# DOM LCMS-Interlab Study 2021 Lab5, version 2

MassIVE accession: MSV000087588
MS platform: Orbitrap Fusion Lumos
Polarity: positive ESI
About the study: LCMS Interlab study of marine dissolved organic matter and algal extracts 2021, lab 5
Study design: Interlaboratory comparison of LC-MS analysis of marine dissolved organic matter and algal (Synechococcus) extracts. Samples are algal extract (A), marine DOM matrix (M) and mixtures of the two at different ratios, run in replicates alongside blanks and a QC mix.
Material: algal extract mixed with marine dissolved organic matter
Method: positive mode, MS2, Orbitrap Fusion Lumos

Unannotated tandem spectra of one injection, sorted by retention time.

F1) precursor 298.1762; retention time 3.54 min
pico 98.0961 intens. 0.08, pico 109.0647 intens. 0.08, pico 184.1078 intens. 0.10, pico 192.1017 intens. 0.09
pico 206.0808 intens. 0.09, pico 220.0600 intens. 0.08, pico 220.0967 intens. 0.10, pico 224.1644 intens. 0.10
pico 234.1235 intens. 0.12, pico 238.1070 intens. 0.12, pico 248.0915 intens. 0.08, pico 266.1018 intens. 0.11
pico 266.1502 intens. 0.09, pico 280.0815 intens. 0.08, pico 280.1179 intens. 0.17, pico 280.1658 intens. 0.10
pico 281.1493 intens. 0.17, pico 298.1781 intens. 1.00

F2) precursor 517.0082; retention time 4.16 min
pico 71.0489 intens. 0.45, pico 81.0696 intens. 0.53, pico 83.0489 intens. 0.74, pico 86.0961 intens. 0.77
pico 111.0438 intens. 0.78, pico 111.0801 intens. 0.52, pico 116.0704 intens. 0.43, pico 127.0387 intens. 0.58
pico 135.0802 intens. 0.68, pico 144.0653 intens. 0.84, pico 179.0700 intens. 0.71, pico 245.1173 intens. 0.45
pico 263.1277 intens. 1.00, pico 417.9159 intens. 0.45, pico 471.1717 intens. 0.46, pico 482.1367 intens. 0.50
pico 485.1540 intens. 0.44, pico 499.1641 intens. 0.79

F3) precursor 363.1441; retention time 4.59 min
pico 201.0909 intens. 0.61, pico 211.1117 intens. 0.60, pico 215.1064 intens. 0.74, pico 225.0908 intens. 0.65
pico 229.1222 intens. 0.65, pico 239.1065 intens. 0.64, pico 243.1015 intens. 0.77, pico 257.0807 intens. 0.58
pico 257.1170 intens. 0.96, pico 271.1328 intens. 0.56, pico 285.1119 intens. 0.89, pico 299.1278 intens. 0.75
pico 303.1220 intens. 0.55, pico 313.1179 intens. 0.57, pico 317.1385 intens. 0.99, pico 331.1284 intens. 1.00
pico 345.1342 intens. 0.69, pico 345.1445 intens. 0.99

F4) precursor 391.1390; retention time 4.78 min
pico 225.0906 intens. 0.18, pico 239.1062 intens. 0.18, pico 243.1013 intens. 0.18, pico 253.0859 intens. 0.15
pico 257.1167 intens. 0.17, pico 267.1013 intens. 0.19, pico 271.0962 intens. 0.16, pico 285.1119 intens. 0.29
pico 299.1277 intens. 0.21, pico 313.1067 intens. 0.26, pico 327.1227 intens. 0.20, pico 331.1177 intens. 0.22
pico 345.1334 intens. 0.27, pico 359.1214 intens. 0.16, pico 359.1591 intens. 0.25, pico 373.1294 intens. 0.28
pico 373.1673 intens. 0.25, pico 391.1411 intens. 1.00

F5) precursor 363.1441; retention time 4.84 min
pico 185.0956 intens. 0.47, pico 197.0957 intens. 0.45, pico 215.1066 intens. 0.66, pico 225.0908 intens. 0.52
pico 229.0856 intens. 0.50, pico 229.1221 intens. 0.62, pico 239.1064 intens. 0.59, pico 243.1014 intens. 0.69
pico 257.0921 intens. 0.84, pico 257.1170 intens. 0.94, pico 271.0959 intens. 0.46, pico 285.1117 intens. 0.69
pico 299.1277 intens. 0.46, pico 303.1216 intens. 0.50, pico 303.1354 intens. 0.59, pico 317.1384 intens. 0.67
pico 331.1283 intens. 1.00, pico 345.1335 intens. 0.89

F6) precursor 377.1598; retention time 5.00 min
pico 199.1114 intens. 0.21, pico 201.0910 intens. 0.19, pico 215.1066 intens. 0.19, pico 243.1014 intens. 0.24
pico 243.1379 intens. 0.21, pico 257.1170 intens. 0.30, pico 271.0964 intens. 0.24, pico 271.1325 intens. 0.33
pico 285.1119 intens. 0.27, pico 299.0912 intens. 0.20, pico 299.1278 intens. 0.26, pico 313.1435 intens. 0.25
pico 317.1384 intens. 0.26, pico 331.1179 intens. 0.22, pico 331.1537 intens. 0.30, pico 359.1129 intens. 0.22
pico 359.1500 intens. 0.31, pico 377.1619 intens. 1.00

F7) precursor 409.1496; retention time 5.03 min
pico 201.0910 intens. 0.21, pico 227.1065 intens. 0.20, pico 243.1016 intens. 0.34, pico 257.1169 intens. 0.21
pico 271.0962 intens. 0.27, pico 285.1119 intens. 0.35, pico 285.1487 intens. 0.21, pico 299.0907 intens. 0.20
pico 299.1275 intens. 0.21, pico 303.1224 intens. 0.21, pico 313.1072 intens. 0.26, pico 317.1019 intens. 0.20
pico 331.1176 intens. 0.34, pico 345.1332 intens. 0.24, pico 363.1443 intens. 0.33, pico 377.1331 intens. 0.35
pico 391.1399 intens. 0.38, pico 409.1513 intens. 1.00

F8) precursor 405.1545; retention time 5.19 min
pico 227.1061 intens. 0.14, pico 239.1065 intens. 0.17, pico 253.0857 intens. 0.14, pico 253.1222 intens. 0.15
pico 267.1012 intens. 0.18, pico 271.0964 intens. 0.14, pico 281.1171 intens. 0.18, pico 285.1117 intens. 0.23
pico 299.1276 intens. 0.22, pico 327.1229 intens. 0.27, pico 341.1383 intens. 0.23, pico 345.0967 intens. 0.14
pico 345.1338 intens. 0.27, pico 359.1496 intens. 0.23, pico 369.1337 intens. 0.14, pico 373.1348 intens. 0.21
pico 387.1451 intens. 0.32, pico 405.1569 intens. 1.00

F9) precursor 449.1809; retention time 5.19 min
pico 297.1120 intens. 0.19, pico 311.1276 intens. 0.20, pico 325.1430 intens. 0.15, pico 329.1386 intens. 0.15
pico 357.1338 intens. 0.18, pico 371.1127 intens. 0.21, pico 371.1497 intens. 0.19, pico 385.1293 intens. 0.16
pico 385.1647 intens. 0.22, pico 389.1620 intens. 0.16, pico 403.1399 intens. 0.17, pico 403.1760 intens. 0.18
pico 413.1613 intens. 0.15, pico 417.1225 intens. 0.16, pico 417.1622 intens. 0.33, pico 431.1364 intens. 0.23
pico 431.1744 intens. 0.32, pico 449.1857 intens. 1.00

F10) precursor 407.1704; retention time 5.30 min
pico 255.1010 intens. 0.25, pico 269.1169 intens. 0.29, pico 283.1329 intens. 0.26, pico 297.1121 intens. 0.25
pico 301.1068 intens. 0.29, pico 311.1278 intens. 0.29, pico 315.1227 intens. 0.31, pico 329.1020 intens. 0.30
pico 329.1385 intens. 0.37, pico 343.1539 intens. 0.24, pico 347.1125 intens. 0.29, pico 347.1496 intens. 0.26
pico 361.1277 intens. 0.30, pico 361.1650 intens. 0.26, pico 375.1520 intens. 0.30, pico 389.1241 intens. 0.31
pico 389.1609 intens. 0.50, pico 407.1728 intens. 1.00

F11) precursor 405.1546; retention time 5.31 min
pico 211.1116 intens. 0.17, pico 239.1065 intens. 0.17, pico 243.1011 intens. 0.15, pico 253.1221 intens. 0.15
pico 257.1171 intens. 0.15, pico 271.0962 intens. 0.15, pico 281.1172 intens. 0.16, pico 285.1118 intens. 0.20
pico 299.1278 intens. 0.30, pico 313.1070 intens. 0.17, pico 313.1431 intens. 0.18, pico 327.1226 intens. 0.22
pico 345.1337 intens. 0.22, pico 359.1493 intens. 0.27, pico 373.1300 intens. 0.24, pico 387.1447 intens. 0.28
pico 387.1829 intens. 0.18, pico 405.1565 intens. 1.00

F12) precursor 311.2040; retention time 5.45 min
pico 67.0539 intens. 0.07, pico 81.0695 intens. 0.10, pico 95.0852 intens. 0.09, pico 107.0852 intens. 0.09
pico 109.1008 intens. 0.15, pico 145.1009 intens. 0.07, pico 163.0750 intens. 0.07, pico 173.0956 intens. 0.07
pico 191.0700 intens. 0.07, pico 205.0855 intens. 0.08, pico 223.1114 intens. 0.07, pico 233.0804 intens. 0.07
pico 233.1169 intens. 0.07, pico 237.1663 intens. 0.12, pico 251.0910 intens. 0.07, pico 251.1064 intens. 0.09
pico 293.1376 intens. 0.07, pico 311.2033 intens. 1.00

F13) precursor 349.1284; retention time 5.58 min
pico 173.0959 intens. 0.18, pico 201.0907 intens. 0.18, pico 215.1064 intens. 0.21, pico 229.0857 intens. 0.23
pico 229.1220 intens. 0.23, pico 243.1013 intens. 0.30, pico 243.1377 intens. 0.20, pico 257.1169 intens. 0.18
pico 271.0962 intens. 0.24, pico 271.1327 intens. 0.27, pico 285.1485 intens. 0.16, pico 289.1067 intens. 0.28
pico 289.1433 intens. 0.20, pico 303.1226 intens. 0.23, pico 303.1589 intens. 0.21, pico 331.1176 intens. 0.18
pico 331.1538 intens. 0.34, pico 349.1324 intens. 1.00

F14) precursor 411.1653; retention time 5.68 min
pico 159.0803 intens. 0.51, pico 215.1064 intens. 0.53, pico 227.1064 intens. 0.51, pico 231.1013 intens. 0.52
pico 245.1172 intens. 0.51, pico 255.1015 intens. 0.54, pico 259.0961 intens. 0.55, pico 269.1172 intens. 0.57
pico 273.1118 intens. 1.00, pico 287.1275 intens. 0.76, pico 291.1227 intens. 0.50, pico 301.1070 intens. 0.62
pico 315.1225 intens. 0.76, pico 333.1328 intens. 0.95, pico 347.1494 intens. 0.74, pico 361.1276 intens. 0.92
pico 375.1439 intens. 0.54, pico 393.1543 intens. 0.93

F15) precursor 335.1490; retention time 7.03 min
pico 173.0950 intens. 0.36, pico 187.1105 intens. 0.38, pico 201.0897 intens. 0.36, pico 215.1053 intens. 0.51
pico 229.0845 intens. 0.31, pico 229.0959 intens. 0.50, pico 229.1208 intens. 0.45, pico 243.0999 intens. 0.40
pico 257.1155 intens. 0.53, pico 261.0859 intens. 0.29, pico 261.1226 intens. 0.29, pico 275.0895 intens. 0.28
pico 275.1259 intens. 0.63, pico 289.1413 intens. 0.35, pico 303.1207 intens. 0.33, pico 317.1359 intens. 0.35
pico 317.1726 intens. 0.30, pico 335.1462 intens. 1.00

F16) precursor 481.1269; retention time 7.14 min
pico 81.0696 intens. 0.14, pico 89.0417 intens. 0.18, pico 91.0540 intens. 0.11, pico 93.0696 intens. 0.15
pico 95.0853 intens. 0.13, pico 105.0696 intens. 0.12, pico 107.0853 intens. 0.12, pico 117.0696 intens. 0.10
pico 119.0853 intens. 0.14, pico 131.0853 intens. 0.10, pico 133.1009 intens. 0.14, pico 145.1010 intens. 0.13
pico 159.1167 intens. 0.12, pico 171.1167 intens. 0.09, pico 287.2003 intens. 0.13, pico 431.1693 intens. 0.10
pico 449.1816 intens. 0.10, pico 481.1267 intens. 1.00

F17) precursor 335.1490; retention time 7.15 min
pico 159.0795 intens. 0.26, pico 173.0950 intens. 0.31, pico 187.1106 intens. 0.42, pico 201.0899 intens. 0.30
pico 211.1105 intens. 0.26, pico 215.1053 intens. 0.56, pico 229.0843 intens. 0.29, pico 229.1209 intens. 0.50
pico 233.1158 intens. 0.26, pico 243.1000 intens. 0.38, pico 257.1155 intens. 0.55, pico 261.1104 intens. 0.27
pico 275.0897 intens. 0.29, pico 275.1260 intens. 0.57, pico 289.1415 intens. 0.35, pico 303.1207 intens. 0.42
pico 317.1363 intens. 0.39, pico 335.1463 intens. 1.00

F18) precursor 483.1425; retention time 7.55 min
pico 81.0696 intens. 0.13, pico 83.0852 intens. 0.07, pico 89.0417 intens. 0.12, pico 93.0696 intens. 0.19
pico 95.0852 intens. 0.12, pico 105.0696 intens. 0.08, pico 107.0852 intens. 0.10, pico 109.0646 intens. 0.07
pico 117.0906 intens. 0.14, pico 119.0852 intens. 0.11, pico 133.1010 intens. 0.11, pico 141.0730 intens. 0.09
pico 145.1010 intens. 0.09, pico 147.1166 intens. 0.12, pico 269.1563 intens. 0.07, pico 289.2161 intens. 0.14
pico 465.2238 intens. 0.09, pico 483.1420 intens. 1.00

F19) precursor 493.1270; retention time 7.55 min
pico 79.0540 intens. 0.12, pico 85.0645 intens. 0.11, pico 93.0696 intens. 0.16, pico 95.0852 intens. 0.10
pico 105.0696 intens. 0.12, pico 117.0696 intens. 0.14, pico 119.0853 intens. 0.10, pico 121.0645 intens. 0.08
pico 131.0853 intens. 0.09, pico 133.1010 intens. 0.08, pico 135.0802 intens. 0.08, pico 143.0852 intens. 0.12
pico 157.1010 intens. 0.08, pico 177.0907 intens. 0.07, pico 211.1478 intens. 0.10, pico 415.1751 intens. 0.09
pico 475.1967 intens. 0.10, pico 493.1267 intens. 1.00

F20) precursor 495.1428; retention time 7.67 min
pico 81.0695 intens. 0.09, pico 85.0645 intens. 0.13, pico 89.0416 intens. 0.12, pico 91.0539 intens. 0.07
pico 93.0696 intens. 0.14, pico 95.0852 intens. 0.07, pico 102.0495 intens. 0.10, pico 105.0696 intens. 0.09
pico 117.0695 intens. 0.08, pico 119.0852 intens. 0.08, pico 131.0853 intens. 0.11, pico 133.1010 intens. 0.08
pico 145.1009 intens. 0.15, pico 159.1165 intens. 0.12, pico 171.1164 intens. 0.09, pico 187.1115 intens. 0.09
pico 477.2142 intens. 0.07, pico 495.1421 intens. 1.00

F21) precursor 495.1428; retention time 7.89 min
pico 79.0539 intens. 0.10, pico 91.0540 intens. 0.08, pico 93.0696 intens. 0.11, pico 105.0696 intens. 0.11
pico 107.0853 intens. 0.10, pico 109.0644 intens. 0.08, pico 119.0852 intens. 0.11, pico 127.0573 intens. 0.09
pico 131.0852 intens. 0.08, pico 133.1009 intens. 0.17, pico 145.1009 intens. 0.08, pico 147.0800 intens. 0.10
pico 159.1166 intens. 0.08, pico 171.1163 intens. 0.08, pico 187.0780 intens. 0.14, pico 287.2005 intens. 0.09
pico 445.1849 intens. 0.09, pico 495.1422 intens. 1.00

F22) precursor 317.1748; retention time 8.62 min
pico 88.0753 intens. 0.26, pico 106.0859 intens. 0.18, pico 157.1009 intens. 0.18, pico 183.1166 intens. 0.19
pico 197.0958 intens. 0.24, pico 197.1322 intens. 0.19, pico 211.1115 intens. 0.20, pico 215.1063 intens. 0.20
pico 225.1269 intens. 0.16, pico 229.1221 intens. 0.20, pico 239.1064 intens. 0.17, pico 243.1377 intens. 0.20
pico 257.1168 intens. 0.33, pico 257.1533 intens. 0.29, pico 271.1692 intens. 0.20, pico 285.1119 intens. 0.17
pico 299.3134 intens. 0.18, pico 317.1745 intens. 1.00

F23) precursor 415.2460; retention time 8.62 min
pico 109.0645 intens. 0.36, pico 119.0853 intens. 0.43, pico 143.0101 intens. 0.45, pico 199.0733 intens. 0.69
pico 243.0994 intens. 0.63, pico 295.1333 intens. 0.36, pico 297.1466 intens. 0.47, pico 323.1279 intens. 0.37
pico 323.1645 intens. 0.39, pico 337.1798 intens. 0.50, pico 355.1538 intens. 0.61, pico 355.1904 intens. 0.66
pico 369.2064 intens. 0.38, pico 383.1492 intens. 0.62, pico 383.1852 intens. 0.72, pico 397.2010 intens. 0.79
pico 397.2367 intens. 0.47, pico 415.2472 intens. 1.00

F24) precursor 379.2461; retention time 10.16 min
pico 81.0696 intens. 0.08, pico 93.0697 intens. 0.06, pico 95.0853 intens. 0.12, pico 107.0853 intens. 0.10
pico 109.1010 intens. 0.12, pico 119.0854 intens. 0.07, pico 121.1010 intens. 0.09, pico 123.0802 intens. 0.06
pico 133.1010 intens. 0.08, pico 135.0803 intens. 0.06, pico 145.1010 intens. 0.07, pico 159.1167 intens. 0.06
pico 319.1696 intens. 0.05, pico 329.2479 intens. 0.05, pico 347.1854 intens. 0.07, pico 347.2221 intens. 0.09
pico 361.2369 intens. 0.09, pico 379.2464 intens. 1.00

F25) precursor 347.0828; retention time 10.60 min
pico 69.0695 intens. 0.04, pico 81.0695 intens. 0.02, pico 95.0851 intens. 0.04, pico 107.0852 intens. 0.03
pico 109.1008 intens. 0.04, pico 119.0850 intens. 0.02, pico 121.1008 intens. 0.03, pico 123.0800 intens. 0.02
pico 133.1008 intens. 0.03, pico 219.1164 intens. 0.02, pico 223.1112 intens. 0.03, pico 233.1319 intens. 0.03
pico 251.1427 intens. 0.04, pico 315.1948 intens. 0.05, pico 319.2630 intens. 0.02, pico 329.2469 intens. 0.05
pico 332.0585 intens. 0.04, pico 347.0823 intens. 1.00

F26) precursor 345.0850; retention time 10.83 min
pico 81.0695 intens. 0.31, pico 83.0852 intens. 0.17, pico 93.0696 intens. 0.17, pico 95.0852 intens. 0.25
pico 105.0695 intens. 0.21, pico 107.0854 intens. 0.19, pico 109.1008 intens. 0.30, pico 119.0853 intens. 0.20
pico 123.1167 intens. 0.20, pico 125.0595 intens. 0.23, pico 133.1011 intens. 0.27, pico 135.1167 intens. 0.26
pico 145.1010 intens. 0.23, pico 147.1164 intens. 0.18, pico 149.0595 intens. 0.41, pico 313.1797 intens. 0.19
pico 317.2474 intens. 0.28, pico 345.0847 intens. 1.00

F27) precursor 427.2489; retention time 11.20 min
pico 69.0694 intens. 0.09, pico 71.0853 intens. 0.11, pico 78.0818 intens. 0.05, pico 81.0696 intens. 0.07
pico 95.0851 intens. 0.09, pico 107.0852 intens. 0.05, pico 109.1007 intens. 0.09, pico 119.0854 intens. 0.06
pico 123.1166 intens. 0.10, pico 129.0546 intens. 0.06, pico 133.1009 intens. 0.07, pico 145.1012 intens. 0.06
pico 173.1327 intens. 0.06, pico 385.3166 intens. 0.05, pico 395.2191 intens. 0.05, pico 395.2571 intens. 0.07
pico 409.2749 intens. 0.07, pico 427.2477 intens. 1.00

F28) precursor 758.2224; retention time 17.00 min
pico 91.0572 intens. 0.11, pico 149.0447 intens. 0.14, pico 167.0552 intens. 0.26, pico 221.0846 intens. 0.07
pico 225.0425 intens. 0.13, pico 239.0945 intens. 0.22, pico 281.0508 intens. 0.14, pico 285.0101 intens. 0.06
pico 299.0616 intens. 1.00, pico 341.0192 intens. 0.09, pico 344.9767 intens. 0.15, pico 355.0697 intens. 0.26
pico 359.0284 intens. 0.45, pico 415.0369 intens. 0.22, pico 429.0894 intens. 0.26, pico 503.1079 intens. 0.27
pico 653.9545 intens. 0.05, pico 758.2211 intens. 0.18
